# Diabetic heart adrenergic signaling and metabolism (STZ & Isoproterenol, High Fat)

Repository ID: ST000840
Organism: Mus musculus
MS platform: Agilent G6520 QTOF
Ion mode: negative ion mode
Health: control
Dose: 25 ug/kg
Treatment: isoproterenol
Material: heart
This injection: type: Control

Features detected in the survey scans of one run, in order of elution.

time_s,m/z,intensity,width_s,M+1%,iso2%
361,781.521,1.2e3,39,-,-
361,682.560,9.6e2,27,-,-
362,211.068,1.9e3,91,-,-
362,695.439,1.1e3,43,-,-
362,711.912,9.2e2,60,-,-
363,155.097,1.4e3,24,-,-
363,838.521,1.4e3,174,-,-
363,329.236,1.3e3,26,-,-
363,359.100,1.0e3,37,-,-
363,328.217,8.6e2,31,-,-
364,671.442,1.3e3,16,-,-
364,814.503,8.9e2,13,-,-
364,871.565,8.6e2,7,-,-
364,87.002,8.2e2,30,-,-
365,161.034,1.7e3,33,-,-
365,271.088,1.4e3,19,-,-
365,110.970,9.6e2,10,-,-
365,908.565,9.3e2,46,-,-
365,814.516,9.0e2,7,-,-
365,197.066,8.8e2,39,-,-
366,851.549,4.2e3,66,-,-
366,721.453,2.4e3,51,55,-
366,769.477,2.4e3,29,-,-
366,874.557,1.6e3,46,-,-
366,217.018,1.3e3,38,-,-
366,538.167,1.3e3,61,-,-
366,882.543,1.2e3,28,-,-
367,780.521,2.4e3,48,-,-
367,57.030,1.1e3,35,-,-
367,443.113,1.1e3,8,-,-
367,145.989,9.8e2,8,-,-
367,275.090,8.1e2,13,-,-
368,806.527,1.5e3,29,-,-
368,116.957,8.7e2,4,-,-
369,842.935,8.4e2,14,-,-
370,876.542,1.3e3,20,-,-
370,262.115,1.2e3,20,-,-
370,222.086,1.1e3,30,-,-
370,311.209,9.1e2,11,-,-
370,829.525,8.3e2,10,-,-
371,887.589,2.9e3,55,53,-
371,620.573,1.2e3,96,-,-
371,380.078,8.0e2,44,-,-
372,198.060,2.6e3,56,-,-
372,877.561,1.3e3,45,-,-
372,895.569,1.2e3,21,-,-
372,185.107,8.4e2,27,-,-
373,895.576,1.2e3,58,-,-
375,285.085,2.6e3,87,-,-
375,110.968,2.4e3,16,-,-
375,810.498,8.3e2,4,-,-
376,159.092,1.6e3,19,-,-
376,753.448,9.0e2,27,-,-
377,796.496,1.3e3,28,-,-
377,875.562,9.3e2,32,-,-
378,812.501,2.9e3,59,53,-
378,249.132,2.8e3,37,-,-
378,671.438,1.9e3,58,45,-
378,858.550,1.3e3,31,56,-
378,761.466,8.4e2,10,-,-
378,215.151,8.0e2,6,-,-
379,827.519,2.6e3,81,-,-
379,876.550,1.5e3,34,-,-
379,309.260,1.0e3,18,-,-
380,852.541,4.3e3,75,-,-
380,775.495,1.2e3,20,-,-
380,804.521,8.4e2,16,-,-
381,256.078,1.4e3,23,-,-
381,208.058,9.4e2,55,-,-
381,693.422,8.8e2,59,-,-
382,748.470,2.3e3,80,-,-
382,856.510,1.0e3,20,-,-
382,859.560,8.6e2,9,-,-
383,243.033,2.0e3,21,-,-
383,92.921,1.3e3,73,-,-
383,393.355,1.2e3,43,31,-
383,381.079,9.8e2,51,-,-
383,254.060,8.3e2,14,-,-
384,343.107,2.7e3,67,22,-
384,743.510,1.8e3,48,-,-
384,757.521,1.7e3,61,-,-
385,727.505,1.5e3,52,-,-
385,847.573,1.0e3,14,-,-
385,391.267,8.7e2,32,-,-
385,223.015,8.0e2,44,-,-
386,379.073,4.2e3,122,-,-
386,359.104,8.9e2,11,-,-
386,247.029,8.7e2,19,-,-
387,697.451,4.2e3,69,-,-
387,742.509,3.5e3,64,-,-
387,730.454,1.1e3,44,-,-
387,894.559,9.8e2,24,-,-
387,600.213,9.7e2,16,-,-
387,170.030,9.0e2,14,-,-
388,756.519,3.0e3,70,-,-
388,768.518,1.6e3,73,-,-
388,318.085,9.3e2,10,-,-
388,737.478,9.1e2,37,-,-
389,880.547,2.3e3,48,-,-
389,814.510,1.3e3,19,53,-
389,294.054,1.2e3,35,-,-
389,137.015,1.2e3,17,-,-
389,190.008,1.1e3,28,-,-
389,269.232,1.1e3,52,-,-
390,879.565,2.4e3,49,-,-
390,774.495,2.3e3,114,-,-
390,724.472,1.1e3,39,-,-
391,723.467,1.5e3,70,-,-
391,329.239,1.1e3,23,-,-
392,698.457,3.0e3,59,-,-
392,856.516,1.7e3,44,-,-
392,253.206,9.7e2,7,-,-
392,277.203,9.3e2,19,-,-
393,821.528,2.5e3,58,-,-
393,173.085,2.1e3,21,-,-
393,368.340,1.2e3,13,-,-
393,722.464,8.1e2,15,-,-
394,378.071,1.4e3,114,-,-
394,814.514,1.4e3,33,49,-
394,479.153,1.1e3,138,-,-
394,239.054,8.4e2,10,-,-
395,882.511,1.2e3,21,-,-
396,878.557,3.5e3,48,-,-
396,739.481,1.1e3,89,-,-
396,711.915,8.1e2,15,-,-
397,846.560,2.8e3,59,-,-
397,847.586,1.2e3,16,-,-
397,744.481,9.6e2,66,-,-
397,801.518,8.7e2,6,-,-
398,367.340,3.5e3,50,-,-
398,854.523,2.9e3,42,-,-
398,871.579,1.4e3,44,-,-
398,171.091,1.3e3,30,-,-
398,699.460,9.9e2,71,-,-
398,380.075,9.6e2,8,-,-
399,853.544,2.2e3,70,-,-
400,822.531,1.3e3,34,-,-
400,775.499,1.2e3,52,-,-
400,309.261,9.8e2,40,-,-
400,238.010,9.4e2,7,-,-
401,727.517,1.1e3,12,-,-
401,658.547,9.9e2,43,-,-
401,329.233,9.7e2,6,-,-
401,368.343,9.1e2,42,-,-
401,359.103,8.0e2,24,-,-
402,855.516,1.6e3,38,-,-
402,258.907,9.9e2,13,-,-
404,726.512,2.7e3,137,-,-
404,782.531,1.3e3,78,-,-
404,801.516,9.7e2,81,-,-
404,328.219,8.5e2,10,-,-
406,822.539,1.1e3,17,-,-
406,256.077,1.1e3,12,-,-
407,738.478,2.0e3,116,-,-
407,208.045,1.2e3,11,-,-
407,752.520,9.3e2,14,-,-
407,750.502,9.2e2,17,-,-
407,749.468,8.9e2,27,-,-
408,855.522,1.3e3,30,-,-
408,247.031,1.0e3,12,-,-
408,391.272,9.3e2,19,-,-
408,730.463,8.5e2,10,-,-
409,800.513,1.7e3,60,-,-
409,847.602,1.2e3,14,-,-
410,173.083,2.4e3,59,-,-
410,289.043,9.6e2,43,-,-
411,824.539,1.8e3,35,-,-
412,341.156,1.1e3,42,-,-
412,752.511,8.6e2,63,-,-
413,828.525,2.5e3,92,-,-
413,318.081,1.4e3,31,-,-
413,858.518,1.0e3,9,-,-
413,937.595,9.6e2,45,-,-
413,258.906,8.8e2,8,-,-
414,170.995,2.2e3,85,-,-
414,727.509,1.5e3,4,-,-
415,292.057,3.0e3,81,-,-
415,645.276,1.8e3,29,35,-
415,129.083,1.4e3,22,-,-
416,181.058,3.0e3,51,-,-
416,724.474,9.2e2,20,-,-
416,765.500,8.1e2,13,-,-
417,643.261,3.3e3,30,-,-
417,331.249,8.7e2,47,-,-
417,215.020,8.6e2,35,-,-
418,683.563,1.4e3,23,-,-
418,832.512,8.2e2,19,52,-
419,761.481,3.0e3,48,-,-
419,727.517,1.2e3,51,65,-
419,825.532,8.6e2,22,-,-
419,711.911,8.3e2,77,-,-
420,256.080,1.4e3,24,-,-
420,644.266,1.1e3,30,-,-
421,164.060,1.2e3,16,-,-
421,829.527,1.1e3,62,-,-
421,804.529,1.1e3,90,-,-
421,239.125,1.1e3,20,-,-
421,407.138,9.7e2,50,-,-
421,831.508,9.2e2,25,-,-
421,243.068,8.2e2,16,-,-
422,846.546,1.6e3,11,-,-
423,684.566,9.4e2,40,-,-
423,407.133,8.7e2,9,-,-
423,803.503,8.5e2,46,-,-
424,145.076,3.4e3,19,-,-
424,120.030,1.0e3,37,-,-
424,822.547,9.0e2,11,63,-
424,248.959,8.9e2,25,-,-
425,309.203,1.0e3,9,-,-
425,683.560,9.9e2,57,-,-
425,224.079,8.2e2,20,-,-
427,830.528,1.3e3,80,-,-
427,208.055,1.3e3,21,-,-
427,778.527,1.3e3,94,-,-
428,238.012,2.4e3,44,-,-
428,247.029,1.3e3,22,-,-
428,620.571,1.3e3,54,-,-
428,822.532,8.9e2,6,-,-
429,316.100,2.0e3,79,-,-
429,802.523,1.8e3,104,49,-
430,658.548,1.5e3,47,-,-
430,682.561,1.4e3,106,-,-
430,642.532,1.2e3,135,-,-
430,777.514,9.9e2,65,-,-
430,303.217,9.2e2,8,-,-
431,857.490,3.6e3,35,-,-
431,791.510,1.1e3,63,-,-
433,677.220,1.7e3,25,-,-
433,248.961,8.8e2,12,-,-
433,991.915,8.2e2,36,-,-
434,441.112,3.8e3,122,-,-
434,670.558,1.4e3,101,-,-
435,356.201,2.0e3,17,30,-
435,163.030,1.1e3,45,-,-
436,139.975,3.0e3,40,-,-
436,858.496,1.7e3,39,-,-
436,749.454,1.3e3,56,-,-
436,856.531,1.3e3,20,-,-
436,203.088,1.1e3,11,-,-
437,821.547,1.3e3,9,-,-
438,657.548,1.3e3,79,-,-
439,202.038,1.6e3,54,-,-
439,733.473,1.5e3,41,-,-
439,444.113,8.3e2,21,-,-
439,146.013,8.1e2,6,-,-
440,248.958,1.1e3,15,-,-
440,329.231,9.5e2,39,-,-
443,309.207,1.6e3,64,29,-
443,800.526,1.3e3,23,-,-
444,239.957,1.0e3,14,-,-
444,186.103,8.6e2,16,-,-
445,330.961,8.2e2,29,-,-
447,965.965,1.8e3,149,-,-
447,846.525,1.0e3,11,-,-
448,329.234,9.8e2,7,-,-
450,177.032,9.6e2,14,-,-
450,598.279,9.5e2,11,-,-
451,637.181,9.0e2,82,-,-
452,537.484,1.3e3,60,-,-
453,157.077,8.5e2,23,-,-
455,620.572,1.1e3,50,-,-
456,482.099,8.7e2,33,-,-
456,325.018,8.4e2,26,-,-
457,574.456,3.1e3,52,39,11
457,442.115,1.3e3,115,-,-
458,154.937,1.4e3,148,-,-
459,806.515,1.3e3,33,50,43
459,824.529,8.7e2,32,-,-
460,573.460,3.2e3,55,-,-
460,821.503,2.5e3,8,55,-
460,443.110,1.8e3,118,-,-
460,159.061,1.3e3,11,-,-
460,846.510,1.1e3,13,-,-
460,775.499,9.4e2,23,-,-
460,908.507,1.3e3,35,-,-
460,247.031,1.3e3,45,-,-
460,242.065,1.3e3,17,-,-
460,872.540,1.1e3,22,-,-
460,289.043,9.5e2,50,-,-
460,791.524,9.0e2,12,-,-
460,99.001,8.6e2,16,-,-
460,208.059,8.4e2,13,-,-
461,635.182,1.5e3,98,-,-
462,483.095,2.9e3,48,-,-
462,182.035,2.4e3,10,-,-
462,599.208,2.1e3,58,-,-
462,657.550,1.2e3,43,-,-
462,800.535,8.8e2,19,-,-
463,536.482,3.3e3,59,-,-
463,134.051,1.8e3,13,-,-
463,571.265,1.6e3,20,-,-
463,596.500,1.4e3,55,48,-
463,176.034,1.4e3,174,-,-
463,164.026,9.0e2,11,-,-
463,620.577,9.0e2,11,-,-
464,165.042,1.7e3,13,-,-
464,658.546,1.1e3,32,-,-
464,845.636,9.6e2,11,-,-
464,328.218,8.9e2,85,-,-
465,116.955,9.3e2,84,-,-
466,852.552,1.3e3,15,-,-
466,120.034,1.2e3,12,-,-
467,907.501,1.9e3,33,-,-
467,765.494,1.1e3,77,-,-
467,331.251,9.9e2,36,-,-
467,135.998,9.4e2,13,-,-
467,761.478,8.4e2,30,-,-
468,149.051,3.5e3,14,-,-
468,203.094,1.1e3,25,-,-
468,465.123,9.2e2,14,-,-
468,829.512,8.2e2,9,-,-
469,848.523,1.0e3,19,-,-
469,668.547,1.0e3,103,-,-
469,248.960,9.4e2,32,-,-
470,258.906,1.2e3,78,-,-
470,150.053,8.4e2,9,-,-
470,775.499,8.3e2,44,-,-
471,172.087,3.3e3,14,-,-
471,832.544,2.0e3,55,-,-
472,790.504,2.6e3,93,-,-
472,759.487,2.0e3,45,-,-
472,208.059,9.4e2,16,-,-
472,275.094,8.7e2,38,-,-
472,780.494,8.0e2,13,-,-
474,833.548,9.8e2,32,-,-
474,479.155,9.8e2,57,-,-
474,926.488,8.9e2,37,-,-
475,211.067,2.0e3,109,-,-
475,407.139,1.2e3,54,-,-
475,846.488,1.1e3,15,-,-
476,600.210,1.3e3,59,48,-
477,172.947,2.3e3,143,-,-
477,848.510,1.3e3,22,-,-
477,122.959,1.0e3,50,-,-
477,823.504,8.8e2,14,-,-
477,852.561,8.3e2,21,-,-
477,780.486,8.2e2,22,46,-
478,821.504,4.1e3,38,-,-
478,760.490,1.0e3,48,-,-
478,928.499,8.8e2,34,-,-
479,764.485,4.2e3,88,-,-
479,598.473,1.2e3,47,62,-
480,896.558,2.7e3,55,30,-
480,309.259,9.7e2,77,-,-
480,329.233,8.8e2,8,-,-
480,938.962,8.2e2,49,-,-
481,822.505,2.3e3,36,-,-
481,130.058,1.3e3,6,-,-
481,465.128,8.7e2,11,-,-
482,514.263,2.4e3,16,37,-
482,147.039,1.3e3,16,-,-
482,146.017,8.2e2,45,-,-
483,406.140,2.5e3,70,-,-
484,779.466,1.3e3,51,-,-
484,206.035,9.1e2,5,-,-
484,878.545,8.2e2,11,-,-
485,846.501,8.4e2,14,-,-
486,237.081,1.1e3,7,-,-
487,737.481,9.8e2,26,-,-
488,842.550,1.3e3,22,-,-
489,1015.526,9.3e2,15,70,62
490,183.952,3.5e3,17,-,-
491,328.946,2.5e3,15,-,-
491,285.090,2.1e3,23,-,-
491,243.165,1.6e3,18,-,-
491,475.939,1.4e3,14,-,-
491,330.950,1.4e3,13,-,-
491,854.468,1.3e3,15,-,-
491,211.119,9.4e2,10,-,-
492,909.499,1.2e3,9,-,-
492,277.202,9.9e2,36,-,-
492,331.250,9.4e2,14,-,-
492,562.493,8.5e2,34,-,-
493,880.485,1.1e3,27,-,-
494,116.954,1.3e3,11,-,-
495,408.129,1.7e3,27,-,-
495,237.078,1.7e3,26,-,-
495,580.946,1.5e3,16,-,-
495,711.952,1.3e3,10,-,-
495,236.078,1.2e3,14,-,-
495,206.067,9.5e2,7,-,-
495,854.556,8.6e2,24,-,-
496,433.955,1.6e3,15,-,-
497,814.995,2.8e3,16,28,38
497,180.024,2.3e3,11,-,-
497,836.976,1.2e3,18,-,-
497,1104.557,1.2e3,27,70,-
497,689.985,1.1e3,16,-,-
497,126.096,9.6e2,6,-,-
497,401.929,9.2e2,23,-,-
497,907.539,8.9e2,16,-,-
498,418.983,1.7e3,21,-,-
498,184.087,1.3e3,19,-,-
498,391.266,1.3e3,13,-,-
498,292.972,9.3e2,17,-,-
499,558.965,2.3e3,17,-,-
499,419.977,2.2e3,24,-,-
499,543.995,2.1e3,23,-,-
499,310.981,1.4e3,16,-,-
499,628.517,1.2e3,83,-,-
